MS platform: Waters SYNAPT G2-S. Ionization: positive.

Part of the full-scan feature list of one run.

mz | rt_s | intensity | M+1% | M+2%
146.045 | 583 | 8.6e2 | - | -
349.134 | 583 | 7.5e2 | - | -
300.095 | 583 | 5.4e2 | - | -
216.134 | 583 | 5.4e2 | - | -
699.262 | 583 | 5.1e2 | - | -
499.115 | 583 | 4.8e2 | - | -
250.038 | 585 | 2.2e3 | 14 | -
495.096 | 585 | 1.4e3 | - | -
398.067 | 585 | 1.1e3 | - | -
335.155 | 585 | 9.8e2 | - | -
637.317 | 585 | 6.0e2 | - | -
319.065 | 585 | 5.2e2 | - | -
264.053 | 586 | 1.0e3 | - | -
327.031 | 586 | 8.5e2 | - | -
724.334 | 586 | 6.9e2 | 30 | -
314.034 | 586 | 6.9e2 | - | -
611.178 | 586 | 6.3e2 | - | -
833.239 | 587 | 2.0e3 | - | -
313.015 | 587 | 1.2e3 | - | -
610.183 | 587 | 1.1e3 | - | -
507.059 | 587 | 1.1e3 | - | -
491.086 | 587 | 1.0e3 | - | -
298.053 | 587 | 5.7e2 | - | -
277.149 | 587 | 5.6e2 | - | -
241.031 | 587 | 5.2e2 | - | -
832.239 | 588 | 2.2e3 | - | -
296.097 | 588 | 1.9e3 | - | -
238.038 | 588 | 1.6e3 | 18 | -
277.151 | 588 | 8.4e2 | - | -
221.011 | 588 | 6.7e2 | - | -
202.017 | 588 | 4.8e2 | - | -
685.202 | 589 | 2.1e3 | - | -
576.756 | 589 | 1.3e3 | 40 | -
761.218 | 589 | 1.2e3 | 48 | -
534.098 | 590 | 1.9e3 | 17 | 20
687.198 | 590 | 8.6e2 | - | -
341.046 | 591 | 2.7e3 | - | -
218.048 | 591 | 6.8e2 | - | -
616.252 | 591 | 6.7e2 | - | -
276.155 | 592 | 1.1e3 | - | -
454.154 | 592 | 7.4e2 | - | -
144.102 | 592 | 6.6e2 | - | -
472.164 | 592 | 5.8e2 | - | -
507.059 | 593 | 1.7e3 | 15 | 19
394.073 | 593 | 1.5e3 | - | -
491.086 | 593 | 1.4e3 | - | -
219.134 | 593 | 1.3e3 | 10 | -
239.140 | 593 | 6.5e2 | - | -
227.101 | 593 | 6.0e2 | - | -
236.149 | 594 | 9.3e2 | - | -
283.128 | 594 | 8.5e2 | - | -
123.055 | 594 | 8.0e2 | - | -
142.086 | 594 | 6.4e2 | - | -
334.337 | 595 | 1.3e3 | - | -
227.110 | 595 | 7.8e2 | - | -
235.129 | 595 | 7.1e2 | - | -
158.092 | 596 | 1.7e3 | - | -
197.140 | 596 | 1.1e3 | - | -
313.138 | 596 | 7.8e2 | - | -
253.153 | 596 | 6.6e2 | - | -
206.045 | 596 | 6.1e2 | - | -
331.147 | 597 | 1.7e3 | - | -
347.121 | 597 | 1.4e3 | - | -
223.144 | 597 | 1.1e3 | - | -
191.102 | 597 | 8.1e2 | - | -
233.124 | 597 | 6.6e2 | - | -
192.050 | 597 | 6.4e2 | - | -
157.108 | 597 | 5.1e2 | - | -
496.128 | 599 | 1.2e3 | - | -
130.097 | 599 | 1.1e3 | - | -
636.817 | 599 | 1.0e3 | - | -
241.082 | 599 | 6.4e2 | - | -
561.191 | 599 | 6.2e2 | - | -
136.931 | 600 | 1.4e3 | - | -
426.933 | 600 | 1.1e3 | - | -
375.151 | 600 | 6.3e2 | - | -
259.091 | 600 | 6.1e2 | - | -
326.994 | 601 | 2.7e3 | - | -
186.991 | 601 | 2.5e3 | - | -
750.956 | 601 | 2.4e3 | - | -
124.991 | 601 | 1.7e3 | - | -
291.003 | 601 | 1.5e3 | - | -
318.997 | 601 | 1.2e3 | - | -
386.987 | 601 | 1.2e3 | - | -
537.994 | 601 | 1.1e3 | - | -
438.980 | 601 | 1.0e3 | - | -
168.980 | 601 | 9.3e2 | - | -
342.997 | 601 | 7.8e2 | - | -
674.951 | 601 | 5.7e2 | - | -
317.018 | 602 | 2.7e3 | - | -
361.007 | 602 | 2.2e3 | - | -
393.982 | 602 | 1.3e3 | - | -
548.978 | 602 | 1.2e3 | - | -
299.007 | 602 | 6.4e2 | - | -
201.956 | 602 | 6.4e2 | - | -
337.979 | 602 | 5.8e2 | - | -
139.002 | 602 | 5.5e2 | - | -
734.979 | 603 | 1.9e3 | 42 | -
542.953 | 603 | 1.8e3 | 26 | -
129.018 | 603 | 7.6e2 | - | -
